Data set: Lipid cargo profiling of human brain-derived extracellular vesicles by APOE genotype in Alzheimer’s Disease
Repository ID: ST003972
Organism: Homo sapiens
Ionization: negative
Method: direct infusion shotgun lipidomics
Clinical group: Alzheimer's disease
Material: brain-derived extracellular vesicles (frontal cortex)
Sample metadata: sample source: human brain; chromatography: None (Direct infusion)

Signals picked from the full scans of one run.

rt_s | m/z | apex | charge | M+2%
41 | 880.611 | 1.2e5 | - | -
41 | 847.663 | 1.2e5 | - | -
41 | 560.455 | 1.1e5 | - | -
41 | 807.503 | 1.0e5 | 1 | -
41 | 860.674 | 1.0e5 | - | -
41 | 767.543 | 9.9e4 | - | -
41 | 745.559 | 9.9e4 | - | -
41 | 866.659 | 9.9e4 | - | -
41 | 778.539 | 9.4e4 | - | -
41 | 941.921 | 9.3e4 | - | -
41 | 795.598 | 8.7e4 | - | -
41 | 556.305 | 8.5e4 | - | -
41 | 880.499 | 8.4e4 | - | -
41 | 850.523 | 8.2e4 | - | -
41 | 594.341 | 8.0e4 | - | -
41 | 817.505 | 7.9e4 | - | -
41 | 881.521 | 7.4e4 | - | -
41 | 754.517 | 7.4e4 | - | -
41 | 634.337 | 7.1e4 | - | -
41 | 850.667 | 7.0e4 | - | -
41 | 959.424 | 6.9e4 | - | -
41 | 592.362 | 6.7e4 | - | -
41 | 742.333 | 6.7e4 | - | -
41 | 669.580 | 6.3e4 | - | -
42 | 640.347 | 2.1e5 | - | -
42 | 625.945 | 1.9e5 | - | -
42 | 850.637 | 1.9e5 | - | -
42 | 867.596 | 1.8e5 | - | -
42 | 844.564 | 1.7e5 | - | -
42 | 826.561 | 1.5e5 | 1 | -
42 | 743.543 | 1.2e5 | - | -
42 | 727.529 | 1.2e5 | - | -
42 | 808.932 | 1.2e5 | - | -
42 | 562.315 | 1.1e5 | - | -
42 | 667.945 | 9.9e4 | - | -
42 | 724.487 | 9.5e4 | - | -
42 | 558.955 | 7.4e4 | - | -
42 | 825.580 | 1.6e5 | - | -
42 | 958.922 | 1.3e5 | - | -
42 | 826.435 | 1.0e5 | - | -
42 | 752.501 | 7.5e4 | - | -
42 | 976.425 | 7.1e4 | - | -
43 | 992.924 | 1.7e5 | - | -
43 | 634.949 | 1.1e5 | - | -
43 | 604.951 | 9.0e4 | - | -
45 | 933.537 | 1.6e5 | - | -
45 | 915.644 | 1.4e5 | - | -
45 | 876.652 | 1.0e5 | - | -
45 | 558.333 | 1.0e5 | - | -
45 | 882.514 | 8.8e4 | - | -
45 | 690.946 | 6.8e4 | - | -
45 | 860.656 | 6.7e4 | - | -
45 | 659.539 | 5.9e4 | - | -
45 | 740.539 | 5.5e4 | - | -
46 | 931.520 | 2.1e5 | - | -
46 | 573.485 | 2.1e5 | - | -
46 | 574.479 | 2.1e5 | - | -
46 | 849.662 | 2.0e5 | - | -
46 | 716.525 | 2.0e5 | - | -
46 | 680.511 | 1.8e5 | - | -
46 | 778.577 | 1.7e5 | 1 | -
46 | 873.679 | 1.6e5 | - | -
46 | 856.538 | 1.5e5 | - | -
46 | 560.857 | 1.4e5 | - | -
46 | 890.602 | 1.4e5 | - | -
46 | 826.517 | 1.4e5 | - | -
46 | 651.476 | 1.4e5 | - | -
46 | 842.628 | 1.4e5 | - | -
46 | 604.516 | 1.3e5 | - | -
46 | 909.638 | 1.3e5 | - | -
46 | 693.445 | 1.3e5 | - | -
46 | 607.363 | 1.3e5 | - | -
46 | 901.546 | 1.1e5 | - | -
46 | 791.542 | 1.1e5 | - | -
46 | 782.533 | 1.1e5 | - | -
46 | 909.931 | 8.5e4 | - | -
46 | 833.631 | 8.2e4 | - | -
46 | 837.623 | 8.0e4 | - | -
46 | 986.917 | 7.4e4 | - | -
46 | 581.434 | 6.8e4 | - | -
46 | 627.533 | 6.4e4 | - | -
46 | 854.521 | 6.3e4 | - | -
46 | 859.628 | 5.5e4 | - | -
49 | 893.432 | 6.3e4 | - | -
50 | 725.997 | 1.6e5 | - | -
50 | 772.523 | 1.3e5 | - | -
50 | 843.596 | 1.2e5 | - | -
50 | 909.649 | 1.1e5 | - | -
50 | 806.532 | 1.1e5 | 1 | 59
50 | 727.529 | 9.8e4 | - | -
50 | 788.583 | 9.5e4 | - | -
50 | 851.660 | 9.0e4 | - | -
50 | 683.503 | 7.9e4 | - | -
50 | 917.542 | 7.9e4 | - | -
50 | 876.937 | 7.5e4 | - | -
50 | 650.368 | 6.9e4 | - | -
50 | 660.554 | 6.9e4 | - | -
50 | 764.538 | 6.9e4 | - | -
50 | 781.573 | 5.8e4 | - | -
50 | 700.501 | 1.8e5 | - | -
50 | 833.554 | 1.8e5 | - | -
50 | 727.510 | 1.7e5 | - | -
50 | 821.536 | 1.5e5 | - | -
50 | 712.487 | 1.3e5 | - | -
50 | 809.938 | 1.3e5 | - | -
50 | 804.540 | 1.2e5 | - | -
50 | 844.608 | 1.2e5 | - | -
50 | 751.529 | 1.1e5 | - | -
50 | 797.534 | 1.0e5 | - | -
50 | 878.667 | 1.0e5 | - | -
50 | 603.477 | 9.7e4 | - | -
50 | 818.532 | 9.0e4 | - | -
50 | 743.488 | 8.7e4 | - | -
50 | 601.323 | 8.0e4 | - | -
50 | 843.632 | 7.9e4 | - | -
50 | 803.582 | 7.6e4 | - | -
50 | 602.530 | 6.8e4 | - | -
51 | 772.551 | 1.9e5 | - | -
51 | 933.536 | 1.8e5 | - | -
51 | 775.534 | 1.7e5 | - | -
51 | 935.670 | 1.7e5 | - | -
51 | 913.582 | 1.6e5 | - | -
51 | 703.520 | 1.6e5 | - | -
51 | 837.584 | 1.5e5 | - | -
51 | 713.494 | 1.4e5 | - | -
51 | 859.535 | 1.3e5 | - | -
51 | 563.336 | 1.3e5 | - | -
51 | 695.415 | 1.0e5 | - | -
51 | 698.604 | 1.0e5 | - | -
51 | 739.510 | 1.0e5 | - | -
51 | 658.572 | 7.6e4 | - | -
51 | 668.379 | 7.0e4 | - | -
51 | 619.918 | 5.9e4 | - | -
51 | 768.516 | 1.3e5 | - | -
51 | 818.490 | 1.1e5 | - | -
51 | 949.530 | 1.0e5 | - | -
51 | 876.591 | 8.9e4 | - | -
51 | 840.537 | 7.9e4 | - | -
51 | 845.567 | 7.8e4 | - | -
51 | 671.595 | 7.3e4 | - | -
51 | 725.514 | 7.0e4 | - | -
51 | 705.436 | 6.7e4 | - | -
51 | 828.541 | 6.3e4 | - | -
52 | 820.514 | 1.5e5 | - | -
52 | 900.526 | 8.4e4 | - | -
53 | 774.542 | 2.1e5 | - | -
53 | 867.596 | 1.8e5 | 1 | -
53 | 841.581 | 1.7e5 | - | -
53 | 778.539 | 9.9e4 | - | -
53 | 876.432 | 9.0e4 | - | -
53 | 599.321 | 8.5e4 | - | -
53 | 627.533 | 7.7e4 | - | -
53 | 890.686 | 7.2e4 | - | -
53 | 608.953 | 7.1e4 | - | -
53 | 804.518 | 7.1e4 | - | -
53 | 671.466 | 6.3e4 | - | -
53 | 810.946 | 6.0e4 | - | -
54 | 688.950 | 4.9e4 | - | -
54 | 788.944 | 4.6e4 | - | -
55 | 590.952 | 5.2e4 | - | -
55 | 976.425 | 4.5e4 | - | -
56 | 902.607 | 1.9e5 | - | -
56 | 842.593 | 1.6e5 | - | -
56 | 807.551 | 1.5e5 | - | -
56 | 933.537 | 1.2e5 | - | -
56 | 714.501 | 1.2e5 | 2 | -
56 | 875.613 | 1.0e5 | - | -
56 | 757.504 | 9.3e4 | - | -
56 | 764.538 | 8.2e4 | - | -
56 | 782.569 | 7.5e4 | - | -
56 | 752.501 | 6.5e4 | - | -
56 | 632.492 | 6.4e4 | - | -
56 | 880.499 | 6.3e4 | - | -
56 | 588.956 | 5.3e4 | - | -
57 | 765.525 | 3.8e4 | - | -
58 | 850.560 | 1.5e5 | - | -
58 | 787.570 | 1.4e5 | - | -
58 | 727.510 | 1.3e5 | - | -
58 | 760.552 | 1.3e5 | - | -
58 | 865.575 | 1.2e5 | - | -
58 | 892.535 | 1.2e5 | - | -
58 | 880.612 | 1.0e5 | - | -
58 | 845.537 | 8.3e4 | - | -
58 | 796.516 | 8.2e4 | - | -
58 | 794.568 | 7.9e4 | - | -
58 | 860.657 | 7.8e4 | - | -
58 | 881.520 | 7.4e4 | - | -
58 | 949.530 | 6.7e4 | - | -
58 | 843.632 | 6.3e4 | - | -
58 | 627.532 | 6.0e4 | - | -
58 | 726.481 | 5.5e4 | - | -
58 | 810.946 | 5.5e4 | - | -
58 | 808.511 | 5.4e4 | - | -
58 | 660.524 | 5.4e4 | - | -
58 | 682.508 | 5.3e4 | - | -
58 | 687.608 | 5.2e4 | - | -
59 | 602.530 | 6.6e4 | - | -
59 | 620.945 | 3.8e4 | - | -
59 | 803.529 | 1.1e5 | - | -
59 | 909.931 | 8.4e4 | - | -
